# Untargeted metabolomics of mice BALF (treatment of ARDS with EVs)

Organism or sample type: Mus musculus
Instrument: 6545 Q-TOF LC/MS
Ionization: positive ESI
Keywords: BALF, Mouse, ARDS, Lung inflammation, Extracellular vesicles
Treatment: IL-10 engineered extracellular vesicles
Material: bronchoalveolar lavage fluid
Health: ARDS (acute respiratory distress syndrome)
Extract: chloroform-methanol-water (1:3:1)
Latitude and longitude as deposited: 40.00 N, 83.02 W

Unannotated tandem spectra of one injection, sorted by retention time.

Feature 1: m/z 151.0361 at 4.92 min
	103.015 = 100%
	133.027 = 37%
	86.958 = 28%
	89.059 = 26%
	132.901 = 23%
	119.008 = 19%
	88.999 = 16%
	104.994 = 13%
	122.987 = 10%
	73.002 = 9%
	118.923 = 9%
	78.983 = 9%
	122.943 = 7%
	90.978 = 6%
	115.034 = 5%
	90.902 = 5%
	83.010 = 4%
	55.933 = 3%

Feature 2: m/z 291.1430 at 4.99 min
	259.116 = 100%
	291.143 = 24%
	259.095 = 15%
	215.091 = 11%
	238.870 = 11%
	235.859 = 10%
	112.993 = 8%
	211.012 = 7%
	204.905 = 7%
	214.913 = 5%
	208.897 = 5%
	84.959 = 4%
	259.860 = 4%
	181.011 = 4%

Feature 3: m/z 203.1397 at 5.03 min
	152.980 = 100%
	122.969 = 22%
	166.994 = 17%
	203.141 = 16%
	74.061 = 14%
	138.964 = 13%
	185.007 = 6%
	55.052 = 6%
	74.931 = 5%
	140.933 = 5%
	130.928 = 5%
	84.960 = 4%
	123.116 = 4%
	99.032 = 4%
	136.986 = 3%
	157.075 = 3%

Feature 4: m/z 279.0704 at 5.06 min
	159.028 = 100%
	141.016 = 55%
	261.097 = 36%
	132.066 = 27%
	145.017 = 25%
	246.927 = 25%
	246.913 = 23%
	115.006 = 23%
	243.050 = 20%
	214.909 = 19%
	118.922 = 17%
	157.008 = 17%
	214.934 = 16%
	196.850 = 16%
	232.920 = 16%
	173.050 = 16%
	260.863 = 15%
	187.913 = 14%

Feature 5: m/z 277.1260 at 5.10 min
	277.127 = 100%
	259.116 = 91%
	145.019 = 52%
	245.102 = 40%
	231.052 = 34%
	213.075 = 34%
	259.079 = 24%
	100.989 = 14%
	142.041 = 13%
	226.900 = 12%
	194.861 = 12%
	198.893 = 11%
	194.919 = 11%
	98.034 = 9%
	244.950 = 9%
	183.028 = 9%
	186.994 = 8%
	227.933 = 7%

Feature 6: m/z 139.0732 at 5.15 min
	74.932 = 100%
	88.954 = 33%
	77.018 = 30%
	120.954 = 20%
	120.917 = 13%
	91.035 = 10%
	69.031 = 10%
	90.994 = 10%
	93.012 = 10%
	120.880 = 9%
	108.971 = 8%
	134.944 = 8%
	107.028 = 8%
	56.050 = 8%
	76.022 = 7%
	56.966 = 6%
	89.002 = 4%
	102.943 = 4%

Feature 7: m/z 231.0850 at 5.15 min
	199.060 = 100%
	180.971 = 94%
	231.083 = 46%
	180.882 = 36%
	169.883 = 18%
	203.087 = 16%
	212.894 = 15%
	121.040 = 14%
	220.891 = 14%
	183.004 = 13%
	154.950 = 13%
	164.921 = 9%
	182.980 = 6%
	150.960 = 6%
	100.991 = 4%
	170.917 = 4%
	88.950 = 3%
	181.018 = 3%

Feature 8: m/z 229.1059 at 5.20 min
	229.107 = 100%
	136.931 = 25%
	178.948 = 24%
	174.926 = 23%
	116.074 = 20%
	104.068 = 19%
	184.880 = 19%
	132.935 = 18%
	152.866 = 18%
	56.964 = 17%
	84.960 = 15%
	162.980 = 15%
	84.081 = 15%
	178.976 = 14%
	180.988 = 13%
	196.922 = 12%
	186.149 = 10%
	148.965 = 9%

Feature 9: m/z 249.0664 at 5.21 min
	115.007 = 100%
	159.033 = 95%
	203.059 = 75%
	198.931 = 50%
	212.946 = 29%
	203.898 = 26%
	70.982 = 23%
	58.959 = 13%
	176.896 = 11%
	230.936 = 9%
	198.989 = 9%
	175.000 = 9%
	118.918 = 8%
	204.102 = 8%
	170.916 = 6%
	198.896 = 6%
	226.998 = 6%
	84.998 = 6%

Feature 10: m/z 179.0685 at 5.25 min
	84.958 = 100%
	131.010 = 73%
	88.968 = 41%
	135.904 = 39%
	89.061 = 29%
	116.994 = 28%
	100.932 = 23%
	86.957 = 22%
	119.010 = 22%
	146.963 = 21%
	132.904 = 19%
	146.936 = 18%
	101.012 = 18%
	161.020 = 18%
	132.079 = 14%
	76.927 = 12%
	118.984 = 10%
	160.974 = 10%

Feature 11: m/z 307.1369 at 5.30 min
	275.111 = 100%
	307.140 = 55%
	257.102 = 46%
	289.128 = 26%
	187.060 = 18%
	247.840 = 17%
	212.898 = 15%
	243.055 = 14%
	237.873 = 11%
	83.008 = 11%
	210.853 = 10%
	221.893 = 9%
	270.833 = 9%
	270.899 = 9%
	98.976 = 9%
	165.103 = 9%
	257.953 = 8%
	220.881 = 8%

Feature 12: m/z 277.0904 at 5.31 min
	259.116 = 100%
	83.012 = 69%
	52.999 = 47%
	213.076 = 35%
	245.101 = 28%
	157.047 = 27%
	229.067 = 19%
	112.048 = 18%
	185.047 = 17%
	198.903 = 13%
	85.030 = 12%
	226.903 = 12%
	213.050 = 12%
	212.952 = 11%
	180.915 = 10%
	212.919 = 9%
	142.062 = 9%
	141.015 = 9%

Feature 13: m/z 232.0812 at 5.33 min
	201.073 = 100%
	199.943 = 17%
	116.107 = 14%
	134.958 = 10%
	205.091 = 10%
	199.986 = 8%
	110.975 = 7%
	213.949 = 7%
	181.975 = 7%
	155.947 = 6%
	134.936 = 6%
	151.071 = 4%
	130.922 = 3%
	158.030 = 3%

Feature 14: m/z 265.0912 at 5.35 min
	265.091 = 100%
	113.020 = 15%
	232.952 = 15%
	239.923 = 13%
	246.932 = 13%
	246.973 = 9%
	187.034 = 8%
	228.941 = 8%
	247.078 = 6%
	229.072 = 5%
	232.832 = 5%
	203.018 = 5%
	219.018 = 5%
	205.029 = 5%
	233.025 = 4%
	98.976 = 4%
	247.000 = 4%
	196.897 = 3%

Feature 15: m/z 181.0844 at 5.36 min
	84.961 = 100%
	134.943 = 26%
	150.964 = 22%
	123.039 = 21%
	162.933 = 19%
	116.985 = 18%
	62.983 = 16%
	133.007 = 14%
	102.996 = 14%
	88.955 = 13%
	124.959 = 11%
	64.976 = 7%
	181.084 = 6%
	104.956 = 5%
	148.969 = 4%
	117.953 = 4%
	106.983 = 3%
	116.935 = 3%

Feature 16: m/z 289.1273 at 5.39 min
	289.129 = 100%
	257.101 = 13%
	220.885 = 10%
	256.939 = 9%
	252.903 = 7%
	224.906 = 7%
	188.944 = 7%
	224.880 = 5%
	242.951 = 5%
	247.870 = 5%
	206.999 = 4%
	252.944 = 4%
	124.990 = 4%
	238.889 = 4%
	216.118 = 4%
	196.992 = 4%
	270.906 = 4%
	280.853 = 4%

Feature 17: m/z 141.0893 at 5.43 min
	76.928 = 100%
	57.071 = 37%
	79.014 = 25%
	60.989 = 25%
	122.941 = 18%
	141.091 = 16%
	136.931 = 16%
	96.925 = 16%
	80.947 = 15%
	75.001 = 14%
	108.972 = 12%
	89.021 = 11%
	74.934 = 11%
	82.943 = 8%
	92.996 = 8%
	122.913 = 8%
	81.034 = 7%
	95.047 = 7%

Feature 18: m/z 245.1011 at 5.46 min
	245.101 = 100%
	213.071 = 15%
	180.876 = 14%
	194.968 = 12%
	180.973 = 9%
	84.960 = 7%
	194.936 = 6%
	184.863 = 6%
	221.940 = 5%
	204.830 = 4%
	181.055 = 4%
	157.035 = 3%
	200.083 = 2%
	195.003 = 2%
	212.951 = 1%
	84.985 = 1%
	213.113 = 1%

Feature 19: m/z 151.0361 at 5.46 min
	103.014 = 100%
	119.010 = 81%
	88.999 = 75%
	86.954 = 24%
	93.012 = 24%
	127.949 = 23%
	83.010 = 19%
	116.936 = 19%
	133.024 = 18%
	122.948 = 14%
	56.963 = 12%
	66.986 = 12%
	60.986 = 10%
	82.980 = 9%
	132.905 = 8%
	118.919 = 7%
	118.965 = 7%
	73.000 = 6%

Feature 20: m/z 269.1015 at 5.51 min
	269.103 = 100%
	218.937 = 83%
	84.960 = 75%
	173.050 = 60%
	153.047 = 54%
	125.022 = 45%
	90.979 = 39%
	250.912 = 38%
	204.885 = 37%
	96.995 = 35%
	232.913 = 34%
	196.041 = 33%
	171.030 = 32%
	233.948 = 29%
	146.035 = 28%
	136.927 = 27%
	83.012 = 27%
	97.938 = 27%

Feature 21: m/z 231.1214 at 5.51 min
	231.123 = 100%
	185.020 = 28%
	180.972 = 27%
	84.959 = 26%
	134.942 = 25%
	167.002 = 20%
	123.015 = 19%
	166.862 = 18%
	198.943 = 17%
	194.859 = 17%
	166.962 = 16%
	108.997 = 14%
	212.945 = 14%
	113.061 = 13%
	192.976 = 13%
	88.953 = 13%
	198.853 = 13%
	184.913 = 13%

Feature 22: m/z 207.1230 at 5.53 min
	207.123 = 100%
	174.994 = 68%
	175.027 = 32%
	133.086 = 23%
	191.898 = 21%
	178.960 = 20%
	188.942 = 17%
	189.004 = 15%
	189.047 = 10%
	154.905 = 9%
	160.990 = 8%
	174.901 = 7%
	190.075 = 5%
	127.909 = 3%
	53.928 = 2%

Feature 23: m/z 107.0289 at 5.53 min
	74.932 = 100%
	75.003 = 80%
	59.007 = 74%
	89.020 = 44%
	77.016 = 22%
	88.981 = 17%
	107.030 = 14%
	56.964 = 11%
	78.986 = 9%
	78.951 = 7%
	103.006 = 3%
	84.961 = 3%

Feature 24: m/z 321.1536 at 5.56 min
	189.044 = 100%
	257.102 = 68%
	289.128 = 55%
	145.019 = 30%
	321.155 = 23%
	275.080 = 20%
	284.885 = 13%
	259.117 = 10%
	270.937 = 8%
	256.890 = 7%
	244.994 = 6%
	271.074 = 5%
	251.884 = 5%
	143.005 = 4%
	240.882 = 4%
	303.121 = 4%
	252.912 = 4%
	303.894 = 4%

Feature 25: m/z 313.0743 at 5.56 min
	277.098 = 100%
	233.071 = 42%
	189.044 = 17%

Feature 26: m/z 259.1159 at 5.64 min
	259.117 = 100%
	194.909 = 16%
	227.086 = 11%
	155.118 = 9%
	194.935 = 8%
	84.958 = 8%
	127.975 = 8%
	139.007 = 8%
	197.015 = 7%
	167.067 = 7%
	231.881 = 6%
	124.990 = 6%
	151.042 = 6%
	152.953 = 6%
	150.971 = 5%
	208.885 = 5%
	168.929 = 5%
	187.060 = 5%

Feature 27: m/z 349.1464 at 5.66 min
	331.136 = 100%
	349.149 = 99%
	287.128 = 56%
	303.093 = 42%
	313.059 = 26%
	270.910 = 23%
	141.009 = 21%
	317.121 = 18%
	266.915 = 17%
	134.938 = 15%
	250.832 = 15%
	252.932 = 14%
	328.907 = 14%
	216.943 = 13%
	284.987 = 13%
	298.911 = 13%
	291.080 = 12%
	330.908 = 12%

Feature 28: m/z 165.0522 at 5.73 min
	165.052 = 100%
	132.959 = 80%
	132.892 = 44%
	133.034 = 31%
	147.039 = 26%
	101.010 = 17%
	147.004 = 16%
	100.933 = 14%
	88.972 = 12%
	148.931 = 10%
	148.956 = 9%
	68.981 = 9%
	155.937 = 9%
	155.032 = 8%
	98.984 = 8%
	120.969 = 7%
	146.931 = 7%
	128.963 = 6%

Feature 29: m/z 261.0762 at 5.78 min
	229.106 = 100%
	124.941 = 96%
	207.931 = 87%
	155.031 = 63%
	224.908 = 57%
	243.086 = 54%
	189.042 = 50%
	136.930 = 48%
	214.904 = 47%
	138.962 = 41%
	146.960 = 39%
	145.019 = 38%
	211.003 = 31%
	214.936 = 30%
	173.017 = 26%
	148.965 = 23%
	118.969 = 21%
	198.043 = 21%

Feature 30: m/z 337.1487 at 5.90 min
	171.064 = 100%
	142.062 = 93%
	319.139 = 70%
	112.050 = 66%
	83.010 = 57%
	98.036 = 49%
	282.885 = 48%
	155.067 = 45%
	337.150 = 41%
	215.088 = 37%
	247.115 = 33%
	217.107 = 30%
	127.037 = 29%
	305.151 = 28%
	111.042 = 26%
	200.084 = 25%
	68.023 = 24%
	52.998 = 23%
